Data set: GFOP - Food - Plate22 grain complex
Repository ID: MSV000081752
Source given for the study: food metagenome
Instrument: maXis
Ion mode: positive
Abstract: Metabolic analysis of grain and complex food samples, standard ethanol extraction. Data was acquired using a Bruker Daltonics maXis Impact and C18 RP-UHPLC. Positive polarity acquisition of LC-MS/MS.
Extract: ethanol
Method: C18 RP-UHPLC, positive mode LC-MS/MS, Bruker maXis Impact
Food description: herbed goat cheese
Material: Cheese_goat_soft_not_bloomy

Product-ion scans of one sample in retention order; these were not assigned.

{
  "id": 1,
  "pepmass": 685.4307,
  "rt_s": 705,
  "mzs": [132.1031,685.4333],
  "intensities": [0.02,1.00]
}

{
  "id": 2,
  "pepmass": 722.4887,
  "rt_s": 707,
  "mzs": [184.0720,439.2004,440.2027,495.2643,496.2668,497.2639,551.3277,552.3325,553.3286,607.3871,608.3943,609.3984,663.4515,664.4500,665.4619,685.4322,685.5192,686.4351,687.4427,703.4406,719.5331,720.5493],
  "intensities": [0.02,0.03,0.03,0.27,0.06,0.01,0.37,0.11,0.01,0.35,0.13,0.03,0.25,0.12,0.03,1.00,0.02,0.36,0.03,0.01,0.02,0.01]
}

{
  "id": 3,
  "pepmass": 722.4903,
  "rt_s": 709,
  "mzs": [184.0782,439.2005,440.2048,495.2665,496.2671,551.3276,552.3306,553.3359,607.3885,608.3873,609.3936,663.4549,664.4553,665.4518,685.3359,685.4332,686.4362,719.5287,720.5510],
  "intensities": [0.02,0.04,0.03,0.42,0.09,0.36,0.19,0.06,0.37,0.14,0.03,0.23,0.11,0.03,0.03,1.00,0.29,0.03,0.03]
}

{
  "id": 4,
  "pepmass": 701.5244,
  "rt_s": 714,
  "mzs": [184.0657,293.2088,319.2268,321.2401,383.3164,409.3298,411.3523,447.3058,613.4718,615.4789,630.4777,698.4588,698.9576,699.5829,701.5309],
  "intensities": [0.04,0.05,0.13,0.07,0.04,0.06,0.05,0.06,0.08,0.05,0.04,0.05,0.04,0.04,1.00]
}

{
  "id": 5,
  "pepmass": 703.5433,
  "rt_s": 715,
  "mzs": [184.0728,291.1946,319.2250,320.2289,321.2390,383.3142,384.3282,411.3480,419.2792,421.2882,445.2953,447.2999,607.3953,613.4800,614.4816,615.4910,701.5296,703.5479],
  "intensities": [0.06,0.04,0.11,0.04,0.03,0.05,0.04,0.03,0.04,0.04,0.03,0.03,0.03,0.06,0.04,0.04,1.00,0.69]
}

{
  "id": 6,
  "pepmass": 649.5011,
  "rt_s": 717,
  "mzs": [262.2509,263.2542,264.2686,280.2660,299.2209,393.2589,495.4408,496.4420,517.4208,518.4221,630.6103,647.4791,649.4992],
  "intensities": [0.31,0.10,0.16,0.08,0.13,0.10,0.17,0.05,0.19,0.06,0.07,0.17,1.00]
}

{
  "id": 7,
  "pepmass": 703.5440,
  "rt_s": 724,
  "mzs": [184.0759,293.2116,294.2080,321.2372,322.2483,383.3152,411.3526,447.3103,475.3396,503.3735,531.3992,532.4020,565.4767,587.4561,690.1276,701.5275,703.5460],
  "intensities": [0.08,0.05,0.03,0.10,0.03,0.06,0.05,0.03,0.04,0.03,0.11,0.04,0.03,0.07,0.03,0.27,1.00]
}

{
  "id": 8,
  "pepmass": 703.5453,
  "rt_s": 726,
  "mzs": [184.0734,211.2094,293.2076,294.2129,295.2193,321.2399,322.2416,323.2500,383.3136,384.3168,411.3456,447.3079,449.3085,531.4014,532.4090,559.4283,587.4601,690.4598,701.5328,703.5455],
  "intensities": [0.05,0.03,0.10,0.04,0.02,0.12,0.03,0.03,0.05,0.03,0.03,0.05,0.03,0.07,0.03,0.03,0.04,0.05,0.08,1.00]
}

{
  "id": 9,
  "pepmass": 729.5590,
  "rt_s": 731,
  "mzs": [184.0728,185.0797,293.2124,319.2252,321.2407,409.3321,447.3098,448.3162,529.3748,557.4142,641.5145,685.3597,685.4321,686.4344,727.4643,727.5486,727.9670,729.5613],
  "intensities": [1.00,0.04,0.04,0.05,0.08,0.03,0.08,0.02,0.03,0.03,0.05,0.02,0.13,0.10,0.04,0.10,0.04,0.69]
}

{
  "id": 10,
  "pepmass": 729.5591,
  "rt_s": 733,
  "mzs": [184.0734,185.0783,319.2223,321.2422,409.3260,437.3623,447.3096,449.3215,473.3223,615.5004,641.5195,685.4363,686.4366,687.4401,727.4733,727.5530,727.9636,729.5614],
  "intensities": [1.00,0.04,0.09,0.09,0.03,0.03,0.05,0.04,0.06,0.03,0.03,0.24,0.16,0.05,0.05,0.09,0.04,0.92]
}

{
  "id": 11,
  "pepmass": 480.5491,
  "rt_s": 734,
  "mzs": [256.3081,480.5494],
  "intensities": [0.03,1.00]
}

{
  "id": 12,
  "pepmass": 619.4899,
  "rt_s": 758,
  "mzs": [425.3626,475.9954,477.9866,481.4165,540.0076,617.4268,617.5134,619.4863],
  "intensities": [0.15,0.15,0.23,0.14,0.57,0.10,0.11,1.00]
}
